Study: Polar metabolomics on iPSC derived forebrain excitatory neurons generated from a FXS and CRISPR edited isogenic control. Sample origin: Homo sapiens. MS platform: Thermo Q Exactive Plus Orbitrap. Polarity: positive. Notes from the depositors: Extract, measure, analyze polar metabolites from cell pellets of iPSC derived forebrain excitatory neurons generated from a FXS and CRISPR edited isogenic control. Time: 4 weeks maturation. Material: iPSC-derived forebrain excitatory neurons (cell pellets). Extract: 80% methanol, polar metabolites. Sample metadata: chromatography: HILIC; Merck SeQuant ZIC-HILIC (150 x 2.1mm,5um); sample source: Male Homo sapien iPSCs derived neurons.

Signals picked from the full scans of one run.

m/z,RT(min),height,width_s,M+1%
74.097,14.87,1.4e7,12,-
123.041,14.87,7.4e5,17,-
104.107,14.89,7.1e5,15,-
74.097,14.99,1.2e7,6,-
88.076,15.01,3.3e6,12,-
114.092,15.06,5.8e5,16,-
113.108,15.08,9.9e5,22,-
123.041,15.08,7.4e5,26,-
136.062,15.11,7.5e5,45,-
104.107,15.13,5.9e5,12,-
104.107,15.23,5.7e5,16,-
123.055,15.33,8.0e5,16,-
74.097,15.40,1.4e7,15,-
114.092,15.40,6.4e5,29,-
123.055,15.49,8.1e5,15,-
136.062,15.49,7.1e5,13,-
123.041,15.64,7.5e5,41,-
88.076,15.66,3.2e6,12,-
123.055,15.74,7.5e5,22,-
114.092,15.74,5.9e5,10,-
104.107,15.74,5.0e5,20,-
74.097,15.76,1.5e7,30,-
88.076,15.91,3.4e6,10,-
74.097,15.93,1.5e7,4,-
113.108,15.95,1.0e6,51,-
114.092,16.05,6.0e5,10,-
123.055,16.08,7.0e5,9,-
136.062,16.10,6.5e5,17,-
88.076,16.12,3.7e6,19,-
75.100,16.15,7.1e5,36,-
123.041,16.20,7.1e5,15,-
75.101,16.25,5.9e5,6,-
72.081,16.27,9.6e5,171,-
114.092,16.27,5.9e5,25,-
